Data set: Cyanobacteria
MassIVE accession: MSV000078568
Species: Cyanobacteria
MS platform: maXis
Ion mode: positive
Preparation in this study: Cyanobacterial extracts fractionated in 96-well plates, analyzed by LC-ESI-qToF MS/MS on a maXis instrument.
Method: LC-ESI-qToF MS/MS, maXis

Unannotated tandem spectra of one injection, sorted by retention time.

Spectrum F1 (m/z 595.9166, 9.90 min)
ion 139.113: 3594; ion 141.123: 3203; ion 181.106: 3281; ion 226.952: 5078; ion 280.251: 4531; ion 311.274: 4922; ion 313.269: 4766; ion 314.273: 5469; ion 321.874: 4062; ion 337.282: 4688; ion 362.932: 4375; ion 388.855: 3594; ion 575.509: 10000; ion 592.864: 5391.

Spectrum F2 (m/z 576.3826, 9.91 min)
ion 127.039: 401; ion 235.132: 365; ion 298.174: 472; ion 312.288: 392; ion 380.284: 348; ion 442.895: 401; ion 541.374: 526; ion 562.070: 392; ion 565.392: 446; ion 565.896: 419; ion 573.403: 365; ion 573.894: 401; ion 574.404: 499; ion 576.383: 10000.

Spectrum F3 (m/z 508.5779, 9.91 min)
ion 116.074: 1558; ion 168.175: 1132; ion 256.269: 1331; ion 260.892: 1246; ion 284.293: 1388; ion 286.816: 1331; ion 288.903: 1076; ion 306.926: 1615; ion 340.372: 1161; ion 371.179: 1104; ion 409.713: 1416; ion 452.098: 1161; ion 505.824: 1132; ion 508.574: 10000.

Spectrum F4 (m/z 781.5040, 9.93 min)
ion 226.950: 1936; ion 362.931: 790; ion 429.157: 856; ion 442.865: 701; ion 495.311: 712; ion 567.310: 2258; ion 568.322: 823; ion 569.320: 667; ion 651.378: 956; ion 718.505: 734; ion 777.545: 2668; ion 778.550: 3103; ion 779.547: 2069; ion 781.506: 10000.

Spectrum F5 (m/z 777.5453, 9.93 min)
ion 186.059: 1209; ion 309.263: 1025; ion 311.258: 1209; ion 315.101: 1004; ion 357.150: 1311; ion 506.030: 1004; ion 509.272: 1353; ion 567.312: 2418; ion 577.936: 1025; ion 609.357: 1127; ion 613.225: 1045; ion 651.357: 1394; ion 763.496: 1209; ion 777.546: 10000.

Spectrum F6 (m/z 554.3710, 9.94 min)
ion 184.888: 637; ion 221.137: 637; ion 254.140: 696; ion 296.092: 711; ion 297.824: 667; ion 417.745: 845; ion 428.265: 711; ion 518.340: 726; ion 528.990: 652; ion 543.386: 637; ion 551.353: 682; ion 552.398: 1141; ion 552.503: 889; ion 554.370: 10000.

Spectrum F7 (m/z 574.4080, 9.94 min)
ion 134.096: 3716; ion 245.109: 3452; ion 276.151: 3274; ion 314.744: 3362; ion 380.280: 4248; ion 384.015: 3628; ion 482.836: 3628; ion 490.348: 3716; ion 541.346: 4160; ion 566.400: 3806; ion 571.913: 3362; ion 572.365: 3716; ion 572.409: 4514; ion 574.413: 10000.

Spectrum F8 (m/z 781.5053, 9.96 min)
ion 226.951: 435; ion 357.151: 840; ion 415.159: 357; ion 495.292: 973; ion 496.297: 449; ion 567.313: 2610; ion 568.317: 864; ion 569.312: 405; ion 609.355: 398; ion 763.512: 408; ion 777.543: 385; ion 778.554: 650; ion 779.549: 303; ion 781.507: 10000.

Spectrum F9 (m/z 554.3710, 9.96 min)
ion 166.093: 337; ion 286.311: 275; ion 336.276: 337; ion 358.271: 287; ion 417.237: 375; ion 452.471: 256; ion 521.581: 250; ion 532.033: 275; ion 540.009: 375; ion 543.384: 618; ion 551.643: 256; ion 551.896: 306; ion 552.408: 381; ion 554.371: 10000.

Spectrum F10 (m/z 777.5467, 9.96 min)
ion 185.041: 1597; ion 357.150: 4219; ion 429.170: 1172; ion 453.242: 1157; ion 483.222: 1498; ion 495.296: 2216; ion 497.313: 1124; ion 511.249: 2052; ion 525.267: 1841; ion 563.461: 1335; ion 567.313: 10000; ion 568.321: 1547; ion 763.499: 1124; ion 777.549: 5601.

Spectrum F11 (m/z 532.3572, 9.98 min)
ion 146.093: 907; ion 155.095: 1959; ion 177.107: 907; ion 226.955: 1093; ion 256.261: 845; ion 348.885: 928; ion 362.924: 887; ion 421.245: 887; ion 496.317: 887; ion 522.891: 928; ion 528.540: 866; ion 529.359: 1257; ion 530.522: 3071; ion 532.358: 10000.

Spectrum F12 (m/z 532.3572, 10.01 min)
ion 226.952: 326; ion 232.126: 200; ion 277.190: 155; ion 360.252: 168; ion 395.229: 385; ion 465.222: 198; ion 521.362: 299; ion 521.869: 208; ion 529.365: 259; ion 529.882: 171; ion 530.381: 796; ion 530.525: 887; ion 530.842: 150; ion 532.359: 10000.

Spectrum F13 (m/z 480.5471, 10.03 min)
ion 175.037: 327; ion 215.202: 405; ion 255.172: 350; ion 370.329: 327; ion 400.242: 311; ion 401.165: 482; ion 411.310: 327; ion 415.783: 327; ion 443.364: 381; ion 451.138: 311; ion 474.086: 420; ion 478.327: 739; ion 478.528: 584; ion 480.550: 10000.

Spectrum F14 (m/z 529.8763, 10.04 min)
ion 158.971: 5454; ion 216.111: 5229; ion 226.954: 10000; ion 285.947: 5229; ion 308.889: 4319; ion 329.239: 4319; ion 336.769: 4885; ion 384.234: 6138; ion 396.740: 5454; ion 444.710: 4319; ion 487.203: 5000; ion 521.371: 3865; ion 521.881: 8638; ion 528.330: 3977.

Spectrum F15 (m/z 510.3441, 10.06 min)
ion 177.112: 201; ion 254.139: 207; ion 337.258: 127; ion 373.205: 152; ion 373.716: 180; ion 427.372: 115; ion 499.352: 283; ion 499.855: 223; ion 507.327: 133; ion 507.570: 117; ion 508.369: 250; ion 508.548: 1573; ion 508.577: 2598; ion 510.344: 10000.

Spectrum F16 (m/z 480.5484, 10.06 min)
ion 283.169: 726; ion 323.226: 591; ion 357.752: 591; ion 384.136: 693; ion 478.528: 1233; ion 480.552: 10000.

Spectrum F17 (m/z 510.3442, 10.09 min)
ion 172.111: 490; ion 256.267: 1136; ion 270.312: 550; ion 309.813: 467; ion 373.226: 658; ion 456.829: 550; ion 466.816: 502; ion 466.894: 479; ion 499.358: 562; ion 499.857: 778; ion 500.351: 562; ion 507.773: 526; ion 508.579: 7739; ion 510.344: 10000.

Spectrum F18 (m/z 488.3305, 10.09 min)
ion 183.832: 539; ion 219.123: 396; ion 240.908: 572; ion 254.142: 462; ion 254.280: 517; ion 299.158: 517; ion 351.202: 440; ion 391.280: 440; ion 441.325: 429; ion 470.850: 429; ion 477.336: 583; ion 485.348: 484; ion 485.833: 539; ion 488.331: 10000.

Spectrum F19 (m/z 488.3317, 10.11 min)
ion 190.135: 288; ion 210.114: 353; ion 216.922: 294; ion 220.936: 249; ion 336.261: 275; ion 351.705: 249; ion 420.891: 340; ion 431.343: 288; ion 473.255: 294; ion 478.338: 275; ion 485.350: 393; ion 485.807: 249; ion 486.343: 511; ion 488.332: 10000.

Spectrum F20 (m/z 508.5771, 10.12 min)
ion 144.076: 831; ion 197.231: 661; ion 221.922: 695; ion 242.280: 695; ion 257.256: 763; ion 257.310: 779; ion 320.861: 661; ion 340.354: 746; ion 471.135: 661; ion 471.831: 831; ion 472.220: 763; ion 492.524: 695; ion 506.554: 1136; ion 508.577: 10000.

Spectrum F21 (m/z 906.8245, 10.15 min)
ion 158.965: 2627; ion 226.950: 5410; ion 252.882: 2354; ion 270.992: 2354; ion 280.901: 1921; ion 313.270: 1647; ion 371.237: 1608; ion 520.236: 1686; ion 565.364: 1843; ion 583.263: 3020; ion 634.887: 3647; ion 839.493: 10000; ion 882.911: 1921; ion 904.676: 3411.

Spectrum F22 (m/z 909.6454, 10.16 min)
ion 177.113: 457; ion 226.948: 647; ion 362.931: 666; ion 498.906: 542; ion 634.884: 457; ion 637.448: 476; ion 702.858: 771; ion 770.856: 676; ion 839.495: 2094; ion 840.486: 1484; ion 841.488: 771; ion 905.719: 495; ion 907.474: 2141; ion 909.650: 10000.

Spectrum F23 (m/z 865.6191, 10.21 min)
ion 226.951: 737; ion 227.000: 302; ion 294.966: 371; ion 401.049: 371; ion 430.916: 315; ion 446.891: 302; ion 496.578: 321; ion 608.822: 296; ion 666.809: 296; ion 735.091: 346; ion 770.392: 296; ion 861.664: 535; ion 863.678: 573; ion 865.624: 10000.

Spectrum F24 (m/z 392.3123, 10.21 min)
ion 184.894: 1212; ion 222.110: 974; ion 222.222: 801; ion 264.029: 801; ion 277.217: 823; ion 323.874: 931; ion 349.272: 1580; ion 349.332: 844; ion 350.985: 1061; ion 353.312: 1125; ion 374.315: 866; ion 389.358: 887; ion 390.185: 1082; ion 392.314: 10000.

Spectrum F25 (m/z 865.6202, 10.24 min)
ion 226.949: 1310; ion 252.874: 1181; ion 281.121: 775; ion 294.940: 793; ion 308.913: 830; ion 320.873: 886; ion 388.846: 812; ion 458.955: 793; ion 609.269: 1107; ion 637.749: 922; ion 767.252: 886; ion 767.369: 1512; ion 829.008: 793; ion 865.619: 10000.

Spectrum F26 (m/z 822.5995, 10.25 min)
ion 152.007: 1429; ion 226.952: 1373; ion 253.192: 1291; ion 352.800: 1731; ion 494.559: 1840; ion 495.568: 1649; ion 541.291: 1676; ion 575.837: 1566; ion 592.500: 1649; ion 601.199: 1346; ion 751.527: 1484; ion 818.516: 2775; ion 819.508: 1373; ion 822.597: 10000.

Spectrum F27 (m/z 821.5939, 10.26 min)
ion 226.951: 1080; ion 430.913: 467; ion 494.564: 505; ion 539.291: 831; ion 591.499: 1138; ion 592.494: 537; ion 592.549: 467; ion 593.506: 435; ion 751.523: 620; ion 751.761: 390; ion 817.503: 2231; ion 818.508: 2321; ion 819.508: 1087; ion 821.595: 10000.

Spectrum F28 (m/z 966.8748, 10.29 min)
ion 494.566: 10000; ion 495.298: 3525; ion 495.571: 4229; ion 496.302: 1300; ion 496.570: 609; ion 966.866: 863.

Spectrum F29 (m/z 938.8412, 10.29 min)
ion 158.963: 515; ion 226.953: 1221; ion 345.011: 440; ion 430.911: 546; ion 466.535: 10000; ion 467.539: 4731; ion 468.542: 1099; ion 938.855: 591.

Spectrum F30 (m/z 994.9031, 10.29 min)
ion 90.973: 465; ion 158.966: 729; ion 226.949: 814; ion 238.170: 465; ion 243.936: 529; ion 519.373: 476; ion 520.583: 698; ion 522.596: 10000; ion 523.602: 3308; ion 524.604: 1004; ion 524.664: 508; ion 526.552: 550; ion 548.506: 508; ion 592.795: 497.

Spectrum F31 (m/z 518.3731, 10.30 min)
ion 226.955: 5273; ion 244.029: 3179; ion 249.074: 3257; ion 270.316: 5815; ion 295.048: 3179; ion 305.128: 7363; ion 306.133: 4573; ion 361.195: 5347; ion 363.193: 3179; ion 373.757: 3257; ion 417.258: 6045; ion 473.319: 10000; ion 515.350: 6045; ion 515.387: 3877.

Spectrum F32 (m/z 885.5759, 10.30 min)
ion 158.959: 1387; ion 226.946: 1760; ion 242.927: 870; ion 320.875: 994; ion 410.471: 1863; ion 411.322: 1014; ion 412.380: 952; ion 413.267: 4556; ion 494.565: 10000; ion 494.881: 1160; ion 495.295: 6064; ion 495.567: 3105; ion 496.308: 1740; ion 522.599: 849.

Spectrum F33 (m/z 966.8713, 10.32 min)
ion 216.928: 461; ion 226.951: 632; ion 259.919: 503; ion 494.566: 10000; ion 495.298: 1124; ion 495.567: 4219; ion 496.573: 461; ion 497.307: 771; ion 497.490: 450; ion 625.844: 493; ion 760.811: 771; ion 866.899: 471; ion 885.801: 578; ion 961.999: 471.

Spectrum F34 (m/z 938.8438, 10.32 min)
ion 226.951: 2408; ion 242.924: 878; ion 388.867: 898; ion 430.936: 1061; ion 456.834: 857; ion 466.417: 857; ion 466.536: 10000; ion 467.540: 5039; ion 468.533: 1266; ion 804.008: 919; ion 839.481: 796; ion 869.533: 857; ion 918.065: 939; ion 921.440: 837.

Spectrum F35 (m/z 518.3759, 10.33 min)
ion 182.902: 2068; ion 184.886: 1504; ion 270.325: 2256; ion 271.160: 1390; ion 302.258: 1354; ion 409.657: 1504; ion 451.379: 10000; ion 452.391: 1466; ion 453.395: 1616; ion 479.955: 1428; ion 481.303: 2030; ion 498.915: 1316; ion 515.348: 1466; ion 518.382: 1730.

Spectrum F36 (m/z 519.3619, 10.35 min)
ion 178.991: 1610; ion 184.889: 1610; ion 270.312: 1951; ion 272.101: 1238; ion 282.321: 1238; ion 315.204: 1238; ion 315.851: 1238; ion 417.270: 1641; ion 423.137: 1425; ion 451.374: 10000; ion 452.370: 2136; ion 485.443: 1207; ion 494.399: 1548; ion 517.361: 2106.

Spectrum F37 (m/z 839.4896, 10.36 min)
ion 207.096: 341; ion 226.950: 1337; ion 246.979: 307; ion 259.204: 300; ion 270.986: 375; ion 498.895: 409; ion 566.883: 416; ion 583.253: 3247; ion 584.259: 1085; ion 585.255: 368; ion 618.517: 341; ion 837.471: 362; ion 837.548: 457; ion 839.488: 10000.

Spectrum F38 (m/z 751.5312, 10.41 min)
ion 103.041: 1169; ion 226.949: 1064; ion 310.275: 1064; ion 346.854: 960; ion 431.914: 981; ion 495.298: 2234; ion 496.285: 1211; ion 497.304: 2422; ion 631.477: 1044; ion 709.371: 1608; ion 710.154: 939; ion 710.384: 981; ion 748.624: 960; ion 751.526: 10000.

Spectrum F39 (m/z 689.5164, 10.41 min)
ion 142.111: 528; ion 226.952: 601; ion 363.925: 587; ion 430.909: 587; ion 469.775: 645; ion 489.789: 645; ion 525.853: 601; ion 623.410: 587; ion 685.429: 733; ion 686.336: 630; ion 686.438: 1495; ion 687.447: 1217; ion 687.739: 601; ion 689.514: 10000.

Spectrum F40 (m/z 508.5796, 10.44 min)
ion 158.967: 333; ion 210.108: 234; ion 226.948: 303; ion 257.268: 239; ion 270.313: 468; ion 306.891: 328; ion 439.800: 229; ion 480.910: 204; ion 484.272: 219; ion 493.129: 234; ion 505.348: 298; ion 506.388: 234; ion 506.560: 348; ion 508.581: 10000.

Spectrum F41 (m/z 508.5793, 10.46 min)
ion 226.959: 313; ion 256.299: 207; ion 268.309: 267; ion 306.894: 590; ion 352.796: 232; ion 466.511: 252; ion 472.899: 212; ion 474.298: 262; ion 476.299: 227; ion 476.820: 232; ion 495.426: 207; ion 504.750: 278; ion 506.565: 278; ion 508.581: 10000.

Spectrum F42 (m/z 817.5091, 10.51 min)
ion 226.950: 915; ion 250.017: 426; ion 353.264: 1664; ion 354.269: 639; ion 494.573: 568; ion 579.307: 450; ion 591.498: 3384; ion 592.495: 1917; ion 593.494: 591; ion 665.817: 465; ion 751.535: 1538; ion 752.529: 552; ion 815.510: 623; ion 817.513: 10000.

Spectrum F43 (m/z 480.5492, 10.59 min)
ion 111.861: 257; ion 121.943: 232; ion 156.940: 238; ion 216.913: 257; ion 242.281: 540; ion 249.183: 257; ion 256.130: 238; ion 276.237: 276; ion 286.338: 251; ion 352.064: 232; ion 411.112: 226; ion 440.352: 232; ion 478.538: 232; ion 480.549: 10000.

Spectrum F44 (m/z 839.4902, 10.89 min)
ion 226.952: 2018; ion 230.982: 347; ion 270.982: 728; ion 329.028: 701; ion 339.287: 514; ion 362.924: 494; ion 430.914: 1289; ion 566.882: 448; ion 583.251: 3240; ion 584.250: 1028; ion 585.255: 354; ion 586.260: 441; ion 617.510: 869; ion 839.492: 10000.

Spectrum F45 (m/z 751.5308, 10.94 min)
ion 127.042: 1426; ion 158.965: 1674; ion 226.950: 2727; ion 494.564: 1921; ion 495.574: 1736; ion 496.310: 1240; ion 685.430: 1301; ion 709.379: 1157; ion 710.382: 1240; ion 711.383: 1777; ion 748.575: 1426; ion 748.857: 1240; ion 749.499: 1260; ion 751.531: 10000.

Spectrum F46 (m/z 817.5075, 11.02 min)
ion 158.965: 1024; ion 226.954: 1805; ion 313.279: 1229; ion 353.265: 1652; ion 362.922: 1050; ion 456.845: 934; ion 494.565: 871; ion 591.494: 2125; ion 592.494: 947; ion 592.845: 743; ion 593.497: 820; ion 814.570: 1011; ion 815.074: 2190; ion 817.507: 10000.

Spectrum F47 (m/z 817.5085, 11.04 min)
ion 158.967: 770; ion 226.949: 3413; ion 353.264: 1102; ion 354.274: 723; ion 362.929: 1541; ion 430.895: 924; ion 456.838: 687; ion 524.842: 983; ion 591.497: 3044; ion 592.490: 1896; ion 593.509: 770; ion 751.534: 1351; ion 814.567: 817; ion 817.510: 10000.

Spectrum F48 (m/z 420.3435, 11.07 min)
ion 114.091: 668; ion 121.026: 820; ion 210.126: 687; ion 222.911: 764; ion 284.831: 744; ion 304.299: 744; ion 342.163: 782; ion 360.321: 1030; ion 420.344: 10000.

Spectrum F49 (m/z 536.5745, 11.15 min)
ion 90.988: 855; ion 174.940: 794; ion 178.985: 815; ion 218.967: 815; ion 226.956: 1018; ion 246.920: 855; ion 256.272: 1649; ion 451.804: 815; ion 453.781: 835; ion 492.550: 937; ion 504.836: 1018; ion 520.586: 815; ion 532.373: 896; ion 536.577: 10000.

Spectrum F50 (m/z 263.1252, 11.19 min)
ion 126.025: 581; ion 135.059: 596; ion 158.092: 627; ion 180.948: 596; ion 180.984: 642; ion 222.121: 642; ion 229.861: 673; ion 238.216: 551; ion 242.874: 443; ion 245.038: 642; ion 261.027: 535; ion 261.134: 7368; ion 263.126: 10000.

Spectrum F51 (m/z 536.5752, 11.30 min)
ion 97.106: 1055; ion 111.080: 805; ion 140.155: 841; ion 158.152: 859; ion 197.231: 805; ion 256.264: 1323; ion 282.317: 930; ion 284.298: 3311; ion 318.832: 948; ion 354.346: 841; ion 488.333: 823; ion 534.380: 1127; ion 534.564: 1145; ion 536.575: 10000.

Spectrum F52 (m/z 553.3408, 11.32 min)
ion 441.217: 1705; ion 442.218: 486; ion 497.278: 10000; ion 498.283: 4128; ion 499.281: 455; ion 551.354: 414; ion 551.498: 429; ion 551.613: 574; ion 553.339: 439.

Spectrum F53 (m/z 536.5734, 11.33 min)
ion 172.118: 674; ion 246.782: 631; ion 256.264: 631; ion 283.331: 660; ion 284.294: 1004; ion 326.368: 674; ion 453.882: 789; ion 471.801: 688; ion 473.800: 703; ion 489.811: 646; ion 533.329: 1033; ion 533.848: 717; ion 534.550: 875; ion 536.576: 10000.

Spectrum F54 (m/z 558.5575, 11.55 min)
ion 90.979: 543; ion 226.952: 814; ion 265.964: 452; ion 335.321: 452; ion 430.926: 443; ion 512.490: 434; ion 542.191: 443; ion 554.879: 506; ion 555.357: 606; ion 555.474: 461; ion 555.584: 497; ion 555.852: 1003; ion 556.528: 579; ion 558.558: 10000.

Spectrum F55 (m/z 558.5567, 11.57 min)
ion 216.915: 372; ion 218.926: 413; ion 226.949: 405; ion 273.195: 380; ion 277.124: 380; ion 313.287: 454; ion 526.337: 380; ion 554.872: 380; ion 555.344: 578; ion 555.574: 594; ion 556.354: 429; ion 556.464: 545; ion 556.835: 405; ion 558.559: 10000.

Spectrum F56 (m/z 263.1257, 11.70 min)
ion 180.984: 635; ion 194.091: 603; ion 209.094: 841; ion 229.854: 778; ion 243.892: 809; ion 244.826: 619; ion 248.172: 555; ion 261.024: 587; ion 261.133: 7573; ion 263.127: 10000.

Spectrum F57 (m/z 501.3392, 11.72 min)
ion 158.965: 3611; ion 184.892: 635; ion 226.951: 10000; ion 242.279: 635; ion 244.290: 817; ion 320.861: 671; ion 362.926: 1887; ion 363.235: 653; ion 430.917: 1143; ion 457.118: 653; ion 498.520: 671; ion 498.567: 690; ion 499.434: 798; ion 501.335: 1906.

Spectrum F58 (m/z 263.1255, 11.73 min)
ion 190.980: 302; ion 233.153: 493; ion 242.868: 724; ion 261.131: 3167; ion 261.198: 462; ion 263.126: 10000.

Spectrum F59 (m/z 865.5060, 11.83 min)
ion 216.108: 482; ion 226.951: 1004; ion 242.926: 453; ion 252.886: 492; ion 430.912: 522; ion 548.828: 463; ion 566.876: 620; ion 583.250: 1722; ion 585.265: 778; ion 609.267: 1043; ion 730.780: 1043; ion 770.872: 482; ion 863.023: 522; ion 865.508: 10000.

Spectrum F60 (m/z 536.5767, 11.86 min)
ion 230.094: 623; ion 241.264: 691; ion 284.296: 1639; ion 313.915: 664; ion 325.157: 623; ion 402.961: 596; ion 447.776: 583; ion 471.793: 854; ion 488.825: 583; ion 492.553: 732; ion 533.323: 975; ion 533.545: 800; ion 533.827: 583; ion 536.576: 10000.

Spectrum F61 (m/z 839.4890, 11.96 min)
ion 158.962: 1171; ion 226.952: 5449; ion 329.016: 1301; ion 362.930: 975; ion 430.918: 1593; ion 498.901: 2764; ion 566.893: 3269; ion 583.252: 4114; ion 584.245: 1187; ion 617.505: 1740; ion 634.882: 1886; ion 702.858: 2228; ion 837.461: 1008; ion 839.489: 10000.

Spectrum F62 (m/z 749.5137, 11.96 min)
ion 226.962: 1049; ion 447.891: 817; ion 494.563: 1322; ion 497.308: 4277; ion 498.306: 1254; ion 693.349: 1049; ion 709.382: 10000; ion 710.381: 6377; ion 711.379: 6743; ion 711.487: 1076; ion 712.385: 3774; ion 746.847: 790; ion 747.848: 1840; ion 749.517: 2043.

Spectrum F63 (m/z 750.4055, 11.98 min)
ion 226.956: 538; ion 239.238: 496; ion 313.278: 533; ion 494.566: 733; ion 495.572: 533; ion 497.308: 1396; ion 498.309: 875; ion 693.342: 654; ion 709.378: 10000; ion 710.383: 4507; ion 711.380: 4644; ion 712.384: 2351; ion 713.383: 564; ion 746.846: 833.

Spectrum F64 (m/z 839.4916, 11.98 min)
ion 226.952: 7993; ion 291.189: 1029; ion 294.941: 1613; ion 362.930: 2024; ion 430.918: 2024; ion 566.888: 3174; ion 583.249: 3413; ion 584.266: 892; ion 585.441: 909; ion 617.506: 1080; ion 634.879: 1029; ion 702.859: 1990; ion 837.577: 1355; ion 839.491: 10000.

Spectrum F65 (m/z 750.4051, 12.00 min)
ion 497.307: 616; ion 709.381: 10000; ion 710.383: 4985; ion 711.381: 4995; ion 712.385: 2118.

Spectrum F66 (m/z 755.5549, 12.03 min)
ion 497.310: 1721; ion 694.339: 684; ion 695.351: 684; ion 709.374: 654; ion 710.382: 4150; ion 711.380: 10000; ion 712.384: 6934; ion 713.384: 1367; ion 714.389: 486; ion 752.610: 426; ion 753.548: 5986; ion 755.551: 1367.

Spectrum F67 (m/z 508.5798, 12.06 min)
ion 250.991: 238; ion 252.234: 261; ion 254.285: 249; ion 256.265: 226; ion 256.295: 220; ion 270.317: 238; ion 274.923: 244; ion 441.302: 232; ion 445.304: 261; ion 505.477: 232; ion 506.529: 416; ion 506.567: 333; ion 506.883: 333; ion 508.582: 10000.

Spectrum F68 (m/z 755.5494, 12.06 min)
ion 497.313: 812; ion 498.317: 665; ion 654.318: 436; ion 695.355: 740; ion 696.349: 436; ion 710.384: 3323; ion 711.382: 10000; ion 712.382: 7056; ion 713.391: 2617; ion 753.548: 2742; ion 755.556: 808.

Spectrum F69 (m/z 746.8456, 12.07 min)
ion 693.351: 531; ion 709.382: 10000; ion 710.385: 3381; ion 711.381: 1187.

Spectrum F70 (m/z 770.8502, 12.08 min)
ion 158.966: 3579; ion 226.952: 10000; ion 227.957: 2037; ion 345.164: 2157; ion 362.922: 2703; ion 401.220: 1682; ion 417.010: 3293; ion 430.916: 2703; ion 473.079: 2037; ion 474.077: 3010; ion 498.896: 4622; ion 567.891: 1777; ion 634.879: 2394; ion 702.867: 1801.

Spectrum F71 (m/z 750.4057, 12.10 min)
ion 709.381: 10000; ion 710.384: 4590; ion 711.381: 4663; ion 712.381: 1716.

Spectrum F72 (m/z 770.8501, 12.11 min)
ion 146.115: 1084; ion 158.963: 3047; ion 226.952: 10000; ion 360.954: 1664; ion 362.928: 1103; ion 417.012: 2991; ion 430.916: 2393; ion 431.915: 1121; ion 473.071: 1963; ion 498.901: 3757; ion 566.886: 2019; ion 634.877: 1533; ion 635.429: 1252; ion 635.910: 1177.

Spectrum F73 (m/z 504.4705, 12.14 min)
ion 216.931: 5285; ion 243.955: 6860; ion 249.818: 6860; ion 270.318: 8570; ion 301.174: 5000; ion 321.867: 6430; ion 340.354: 5715; ion 341.037: 6570; ion 350.340: 5145; ion 458.818: 5285; ion 501.354: 5430; ion 501.521: 10000; ion 502.433: 5430; ion 502.489: 7715.

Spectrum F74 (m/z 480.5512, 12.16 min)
ion 106.911: 605; ion 229.964: 622; ion 240.270: 655; ion 242.285: 556; ion 252.876: 573; ion 315.193: 573; ion 413.263: 573; ion 464.487: 802; ion 465.487: 655; ion 478.409: 638; ion 478.504: 425; ion 480.550: 10000.

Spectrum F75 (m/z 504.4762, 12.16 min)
ion 184.892: 10000; ion 243.949: 3522; ion 254.280: 3618; ion 270.308: 4190; ion 301.165: 3714; ion 371.153: 3618; ion 456.894: 3522; ion 501.348: 8664; ion 501.517: 2951; ion 502.313: 4382; ion 502.451: 2857; ion 502.494: 7996; ion 502.559: 4570.

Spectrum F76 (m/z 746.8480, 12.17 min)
ion 693.347: 515; ion 709.382: 10000; ion 710.386: 3472; ion 711.380: 1168.

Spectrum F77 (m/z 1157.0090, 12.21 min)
ion 226.953: 1238; ion 243.942: 462; ion 403.140: 471; ion 430.915: 854; ion 494.564: 10000; ion 495.567: 2397; ion 496.572: 815; ion 497.580: 550; ion 498.895: 874; ion 685.440: 471; ion 701.408: 491; ion 865.509: 609; ion 1135.102: 580; ion 1156.994: 992.

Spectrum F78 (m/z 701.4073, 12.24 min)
ion 158.962: 3313; ion 161.136: 1071; ion 226.952: 7598; ion 289.102: 1567; ion 345.168: 1290; ion 362.926: 3115; ion 430.918: 5952; ion 431.919: 1587; ion 498.903: 2123; ion 498.980: 1230; ion 554.465: 1091; ion 685.433: 1230; ion 699.495: 1349; ion 701.408: 10000.

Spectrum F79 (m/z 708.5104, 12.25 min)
ion 383.139: 370; ion 439.201: 955; ion 440.204: 550; ion 495.266: 3857; ion 496.266: 1159; ion 551.326: 1760; ion 552.332: 934; ion 607.392: 1066; ion 608.397: 578; ion 663.454: 9053; ion 664.457: 4084; ion 665.458: 969; ion 688.473: 377; ion 708.510: 10000.

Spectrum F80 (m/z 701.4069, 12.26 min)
ion 158.964: 1669; ion 226.951: 5493; ion 247.834: 796; ion 289.098: 1809; ion 295.017: 764; ion 346.175: 842; ion 362.926: 2013; ion 430.678: 733; ion 430.917: 4805; ion 498.899: 1498; ion 566.887: 1139; ion 634.868: 936; ion 686.447: 1108; ion 701.408: 10000.

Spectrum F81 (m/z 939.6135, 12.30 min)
ion 158.964: 1395; ion 226.952: 5889; ion 275.161: 2047; ion 277.140: 4258; ion 277.178: 10000; ion 278.180: 1920; ion 279.195: 1232; ion 294.939: 1305; ion 430.914: 1703; ion 634.879: 2681; ion 685.437: 2192; ion 702.859: 1340; ion 770.841: 1848; ion 939.613: 1522.

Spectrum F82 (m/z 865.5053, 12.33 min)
ion 226.950: 2291; ion 352.910: 822; ion 362.921: 1438; ion 381.919: 853; ion 430.917: 2023; ion 508.536: 869; ion 522.599: 1074; ion 558.851: 806; ion 566.887: 853; ion 583.250: 1058; ion 609.263: 932; ion 702.850: 1042; ion 728.791: 790; ion 865.504: 10000.

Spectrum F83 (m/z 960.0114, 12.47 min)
ion 226.951: 1556; ion 294.940: 943; ion 310.995: 748; ion 362.928: 869; ion 378.901: 688; ion 392.940: 704; ion 430.922: 1812; ion 466.980: 674; ion 480.515: 10000; ion 481.518: 2500; ion 482.518: 943; ion 494.563: 1407; ion 681.521: 704; ion 960.009: 778.

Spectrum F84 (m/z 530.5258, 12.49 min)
ion 66.972: 467; ion 106.038: 437; ion 158.962: 606; ion 201.918: 447; ion 218.120: 516; ion 226.952: 3953; ion 227.967: 397; ion 274.968: 457; ion 489.335: 417; ion 517.511: 507; ion 526.853: 367; ion 527.552: 457; ion 528.549: 923; ion 530.526: 10000.

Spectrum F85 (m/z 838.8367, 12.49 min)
ion 158.966: 2046; ion 226.952: 10000; ion 294.937: 3511; ion 362.929: 6665; ion 363.928: 1768; ion 430.915: 5986; ion 498.898: 1439; ion 566.885: 5557; ion 583.249: 2676; ion 634.862: 1515; ion 702.859: 6035; ion 757.612: 1490; ion 770.820: 1919; ion 838.836: 4116.

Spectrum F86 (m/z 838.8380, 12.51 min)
ion 158.964: 1495; ion 226.952: 10000; ion 227.954: 1373; ion 301.211: 1434; ion 330.041: 1192; ion 362.923: 1515; ion 365.194: 1232; ion 430.912: 3171; ion 566.886: 3110; ion 583.251: 3596; ion 584.253: 1980; ion 634.879: 1616; ion 702.862: 3110; ion 703.869: 2181.
